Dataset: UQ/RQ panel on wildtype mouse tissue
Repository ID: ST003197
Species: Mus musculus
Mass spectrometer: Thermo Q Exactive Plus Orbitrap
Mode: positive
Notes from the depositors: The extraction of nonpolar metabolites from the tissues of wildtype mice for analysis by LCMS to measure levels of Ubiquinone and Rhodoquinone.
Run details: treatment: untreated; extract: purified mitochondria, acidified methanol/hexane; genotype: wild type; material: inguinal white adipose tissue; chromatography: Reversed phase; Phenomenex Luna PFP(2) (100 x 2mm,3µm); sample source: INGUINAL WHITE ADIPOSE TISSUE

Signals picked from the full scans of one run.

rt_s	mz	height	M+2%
274	706.6	1.0e5	-
274	622.4	8.8e4	-
274	638.4	7.7e4	-
274	653.6	1.9e4	-
275	662.4	8.0e4	-
275	671.6	4.2e4	-
275	835.7	2.8e4	-
275	764.7	1.1e5	-
275	866.7	8.3e4	-
275	732.6	5.6e4	-
275	668.6	3.6e4	-
275	674.6	3.0e4	-
276	640.6	5.7e4	-
276	688.6	5.1e4	-
276	710.6	3.3e4	-
276	735.5	2.8e4	-
276	617.6	2.0e4	-
276	625.6	1.9e4	-
277	780.7	8.7e4	-
277	610.5	7.9e4	-
277	778.7	5.7e4	-
277	600.5	5.6e4	-
277	631.6	5.0e4	-
277	790.7	5.0e4	-
277	630.6	4.8e4	-
277	614.6	9.6e4	-
277	741.5	7.4e4	-
277	715.6	7.3e4	-
277	901.7	6.6e4	-
277	807.6	3.9e4	-
277	667.6	2.1e4	-
278	753.5	9.3e4	-
278	688.6	7.8e4	24
278	720.6	7.3e4	-
278	833.6	6.4e4	-
278	635.5	5.7e4	-
278	955.7	5.0e4	-
278	648.0	3.9e4	-
278	622.0	3.6e4	-
278	918.2	2.5e4	-
278	623.0	2.4e4	-
279	631.5	1.2e5	-
279	822.7	1.1e5	-
279	944.7	9.5e4	-
279	635.0	8.5e4	-
279	801.6	8.2e4	-
279	864.7	7.8e4	-
279	863.6	5.9e4	-
279	930.7	5.6e4	-
279	941.7	5.5e4	-
279	852.7	5.5e4	-
279	799.6	5.5e4	-
279	944.2	5.5e4	-
279	851.7	5.4e4	-
279	956.7	5.1e4	-
279	891.7	4.9e4	-
279	981.7	4.5e4	-
279	770.6	3.5e4	-
279	671.5	2.8e4	-
279	843.6	1.2e5	-
279	676.5	8.8e4	-
279	829.7	7.8e4	-
279	826.7	7.1e4	-
279	694.6	6.3e4	-
279	951.7	6.2e4	-
279	746.7	6.2e4	-
279	849.7	6.1e4	-
279	983.7	5.8e4	-
279	978.8	5.8e4	-
279	953.8	5.6e4	-
279	842.6	5.5e4	-
279	651.5	3.9e4	-
279	803.7	3.6e4	-
280	697.5	1.0e5	-
280	707.5	9.7e4	-
280	699.5	4.7e4	-
280	696.5	1.1e5	-
280	796.6	5.7e4	-
281	676.6	7.1e4	-
282	796.4	1.2e5	-
282	633.4	9.4e4	-
282	753.0	9.1e4	-
282	721.5	9.0e4	-
282	773.4	8.2e4	-
282	662.9	7.3e4	-
282	832.5	5.6e4	-
282	655.2	4.7e4	-
282	691.4	1.0e5	-
282	753.9	9.8e4	-
282	681.7	7.4e4	-
282	810.4	6.7e4	-
282	612.6	6.3e4	-
282	671.8	4.9e4	-
282	765.4	4.9e4	-
282	743.4	4.8e4	-
282	850.4	4.6e4	-
282	670.4	4.2e4	-
283	819.6	1.0e5	-
283	663.0	9.6e4	-
283	767.4	5.5e4	-
283	855.3	4.8e4	-
283	606.4	4.4e4	-
283	857.3	3.7e4	-
283	852.4	3.4e4	-
283	949.7	6.7e4	-
284	774.6	1.1e5	-
284	775.6	9.7e4	-
284	734.6	8.2e4	-
284	624.6	3.1e4	-
284	611.3	2.2e4	-
285	952.7	1.1e5	-
285	853.6	1.0e5	-
285	983.7	9.6e4	-
285	978.8	7.8e4	-
285	600.6	7.5e4	-
285	782.6	6.5e4	-
285	808.6	6.3e4	-
285	938.7	6.0e4	-
285	612.6	5.7e4	-
285	826.7	5.4e4	-
285	613.5	5.4e4	-
285	631.6	4.5e4	-
285	973.7	4.2e4	-
285	760.2	3.9e4	-
285	972.8	3.4e4	-
285	606.6	2.9e4	-
285	715.6	2.4e4	-
285	611.4	2.3e4	-
285	639.5	2.1e4	-
285	636.5	1.6e4	-
285	714.6	1.6e4	-
286	761.6	1.1e5	-
286	658.6	1.0e5	20
286	749.5	8.4e4	-
286	694.6	4.7e4	-
286	801.6	4.6e4	-
286	602.6	3.8e4	-
286	722.7	3.6e4	-
286	634.6	3.0e4	-
286	622.6	2.3e4	-
286	649.6	1.8e4	-
286	655.5	1.6e4	-
286	755.6	1.2e5	-
286	638.6	1.0e5	27
286	724.6	9.3e4	-
286	955.8	6.5e4	-
286	698.6	6.4e4	-
286	948.8	5.8e4	-
286	716.6	5.1e4	-
286	759.6	4.5e4	-
286	742.6	4.2e4	-
286	990.7	3.2e4	-
286	623.5	2.5e4	-
286	651.5	2.1e4	-
287	809.6	1.1e5	-
287	657.5	1.1e5	-
287	776.7	1.0e5	-
287	921.7	1.0e5	-
287	785.6	9.9e4	-
287	807.6	9.9e4	-
287	965.7	9.8e4	-
287	845.6	8.9e4	-
287	783.6	8.7e4	-
287	617.5	8.2e4	-
287	735.5	7.5e4	-
287	608.4	7.1e4	-
287	625.5	5.9e4	-
287	779.7	4.1e4	-
287	689.5	3.7e4	-
287	974.8	3.0e4	-
287	637.5	2.9e4	-
287	637.0	2.9e4	-
287	993.8	2.7e4	-
287	671.5	2.4e4	-
287	650.0	2.4e4	-
287	989.7	2.3e4	-
287	719.5	2.2e4	-
287	624.0	1.6e4	-
288	684.5	1.2e5	-
288	820.7	1.1e5	-
288	658.5	1.0e5	-
288	780.7	1.0e5	-
288	844.7	1.0e5	-
288	601.5	9.7e4	-
288	732.6	8.7e4	-
288	842.7	8.7e4	-
288	666.6	8.2e4	-
288	615.6	8.0e4	-
288	827.6	7.9e4	-
288	673.5	5.8e4	-
288	687.6	5.5e4	-
288	611.6	5.3e4	-
288	774.7	4.7e4	-
288	600.5	4.6e4	-
288	747.6	4.5e4	-
288	772.6	4.4e4	-
288	660.5	4.3e4	-
288	674.5	3.9e4	-
288	991.7	3.3e4	-
288	665.6	2.0e4	-
